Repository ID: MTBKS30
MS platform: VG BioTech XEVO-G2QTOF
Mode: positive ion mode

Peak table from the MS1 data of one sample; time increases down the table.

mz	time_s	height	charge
153.055	153	6.5e2	-
984.363	154	5.0e2	1
139.039	154	5.2e2	-
342.212	154	1.2e3	-
335.110	154	1.1e3	-
207.049	154	7.1e2	-
195.065	154	5.4e2	-
281.100	155	1.2e3	-
135.103	155	6.9e2	-
135.100	155	4.2e2	-
177.056	155	5.5e2	-
252.141	155	1.3e3	-
267.170	156	5.5e2	-
128.951	156	6.1e2	-
186.956	156	7.7e2	-
235.140	156	7.5e2	-
110.020	156	7.0e2	-
984.349	156	4.3e2	-
250.130	158	5.6e2	-
115.077	158	4.4e2	-
603.216	158	8.8e2	1
803.141	159	7.1e2	-
250.132	159	5.0e2	-
804.133	159	5.1e2	-
711.201	159	1.1e3	1
707.207	159	6.2e2	-
298.099	159	8.3e2	-
708.194	160	6.7e2	-
735.653	160	5.1e2	2
711.193	160	7.4e2	1
518.140	160	6.6e2	-
706.169	160	8.8e2	-
178.051	160	1.3e3	-
499.121	160	1.0e3	-
736.150	160	5.3e2	-
1415.367	160	4.3e2	1
323.055	160	5.9e2	-
803.135	160	1.1e3	1
341.075	160	1.0e3	-
518.145	160	6.1e2	-
499.127	160	1.2e3	-
223.135	160	9.0e2	-
164.040	160	6.4e2	-
356.107	161	7.3e2	-
248.129	161	1.1e3	-
711.206	161	8.7e2	-
708.187	161	1.0e3	-
183.066	161	8.0e2	-
151.078	161	4.9e2	-
164.043	161	8.2e2	-
499.123	161	8.2e2	-
298.094	161	4.2e2	-
279.138	161	4.5e2	-
249.128	161	5.1e2	-
803.141	162	6.3e2	-
499.128	162	7.0e2	-
130.970	162	5.3e2	-
248.130	162	9.8e2	-
341.066	162	8.3e2	-
158.000	162	4.4e2	-
147.045	162	9.6e2	1
449.199	163	8.1e2	-
186.957	163	5.3e2	-
289.116	163	4.5e2	-
160.078	163	4.2e2	-
707.172	163	1.0e3	-
227.092	163	4.7e2	-
339.154	163	5.7e2	-
186.954	163	4.6e2	-
515.111	164	1.2e3	-
250.130	164	4.4e2	-
186.957	164	4.9e2	-
515.128	164	1.2e3	-
289.116	164	6.1e2	-
339.158	164	6.7e2	-
321.146	164	5.9e2	1
169.051	164	5.9e2	-
660.158	164	4.6e2	-
113.965	164	4.4e2	-
339.153	165	9.0e2	-
182.986	165	5.3e2	-
249.125	165	4.8e2	-
706.170	165	4.5e2	-
355.094	165	4.4e2	-
515.119	165	1.2e3	-
559.249	165	1.3e3	1
224.092	165	6.9e2	-
215.094	165	1.1e3	2
186.958	165	6.5e2	-
502.254	165	7.8e2	1
355.111	165	5.8e2	-
502.266	166	6.5e2	-
737.195	166	4.3e2	-
215.098	166	4.9e2	-
658.158	166	7.0e2	-
171.992	166	4.4e2	-
499.140	167	8.1e2	-
213.077	167	1.2e3	1
130.967	167	9.6e2	-
481.133	167	8.0e2	-
